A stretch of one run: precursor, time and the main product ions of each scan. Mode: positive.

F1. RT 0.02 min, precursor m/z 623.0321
Mz = 393.971 height = 21
Mz = 413.977 height = 12
Mz = 415.971 height = 13
Mz = 455.985 height = 20
Mz = 475.995 height = 25
Mz = 477.988 height = 41
Mz = 540.005 height = 100
Mz = 541.008 height = 12
Mz = 558.019 height = 30
Mz = 623.031 height = 99

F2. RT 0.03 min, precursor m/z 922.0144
Mz = 301.094 height = 2
Mz = 301.141 height = 12
Mz = 302.125 height = 1
Mz = 302.148 height = 3
Mz = 643.914 height = 1
Mz = 644.022 height = 2
Mz = 677.936 height = 1
Mz = 677.971 height = 2
Mz = 789.958 height = 2
Mz = 922.016 height = 100

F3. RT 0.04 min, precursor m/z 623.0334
Mz = 331.952 height = 12
Mz = 393.969 height = 23
Mz = 413.977 height = 15
Mz = 415.972 height = 12
Mz = 455.987 height = 17
Mz = 475.995 height = 20
Mz = 477.989 height = 40
Mz = 540.006 height = 100
Mz = 558.018 height = 33
Mz = 623.032 height = 93

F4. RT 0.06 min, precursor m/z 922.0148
Mz = 301.138 height = 17
Mz = 302.146 height = 2
Mz = 494.004 height = 1
Mz = 643.983 height = 2
Mz = 644.014 height = 2
Mz = 677.997 height = 2
Mz = 789.964 height = 2
Mz = 790.010 height = 3
Mz = 790.985 height = 1
Mz = 922.015 height = 100

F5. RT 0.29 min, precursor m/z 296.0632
Mz = 104.104 height = 100
Mz = 105.109 height = 8
Mz = 166.068 height = 8
Mz = 168.935 height = 3
Mz = 182.057 height = 3
Mz = 184.979 height = 2
Mz = 236.991 height = 27
Mz = 237.988 height = 3
Mz = 238.991 height = 5
Mz = 296.065 height = 15

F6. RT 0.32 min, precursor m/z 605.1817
Mz = 104.105 height = 21
Mz = 221.017 height = 49
Mz = 222.021 height = 5
Mz = 236.993 height = 3
Mz = 258.104 height = 2
Mz = 280.040 height = 5
Mz = 280.091 height = 100
Mz = 281.089 height = 10
Mz = 296.064 height = 10
Mz = 537.199 height = 4

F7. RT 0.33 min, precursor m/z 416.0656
Mz = 104.104 height = 18
Mz = 162.111 height = 5
Mz = 198.970 height = 4
Mz = 221.018 height = 100
Mz = 222.020 height = 7
Mz = 236.993 height = 5
Mz = 280.089 height = 39
Mz = 281.046 height = 2
Mz = 281.093 height = 4
Mz = 296.061 height = 5

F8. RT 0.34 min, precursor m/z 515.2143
Mz = 104.105 height = 61
Mz = 124.997 height = 9
Mz = 184.073 height = 20
Mz = 221.017 height = 76
Mz = 222.023 height = 9
Mz = 258.056 height = 7
Mz = 258.108 height = 100
Mz = 259.116 height = 11
Mz = 280.091 height = 77
Mz = 296.060 height = 10

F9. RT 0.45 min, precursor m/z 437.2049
Mz = 104.107 height = 10
Mz = 118.087 height = 7
Mz = 124.996 height = 6
Mz = 140.066 height = 9
Mz = 173.044 height = 6
Mz = 221.018 height = 100
Mz = 222.028 height = 6
Mz = 280.065 height = 24
Mz = 280.094 height = 35
Mz = 281.088 height = 11

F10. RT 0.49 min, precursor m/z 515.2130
Mz = 104.104 height = 68
Mz = 124.998 height = 9
Mz = 184.046 height = 10
Mz = 184.065 height = 13
Mz = 221.018 height = 39
Mz = 258.104 height = 100
Mz = 280.088 height = 22
Mz = 281.085 height = 7
Mz = 296.057 height = 6
Mz = 320.090 height = 7

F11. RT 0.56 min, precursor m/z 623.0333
Mz = 280.086 height = 15
Mz = 393.969 height = 22
Mz = 413.975 height = 14
Mz = 415.964 height = 13
Mz = 455.987 height = 24
Mz = 475.993 height = 24
Mz = 477.986 height = 45
Mz = 540.004 height = 90
Mz = 558.014 height = 36
Mz = 623.030 height = 100

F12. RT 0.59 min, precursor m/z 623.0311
Mz = 280.093 height = 16
Mz = 393.969 height = 28
Mz = 413.977 height = 17
Mz = 415.973 height = 16
Mz = 455.989 height = 19
Mz = 475.999 height = 28
Mz = 477.991 height = 39
Mz = 540.006 height = 98
Mz = 558.016 height = 45
Mz = 623.035 height = 100

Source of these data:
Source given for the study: animalia
Mass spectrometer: maXis
Preparation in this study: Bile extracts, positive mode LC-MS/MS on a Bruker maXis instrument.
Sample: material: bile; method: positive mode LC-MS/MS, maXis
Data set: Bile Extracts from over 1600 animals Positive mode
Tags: Bile Acids, Animals, Bile Salts
Accession: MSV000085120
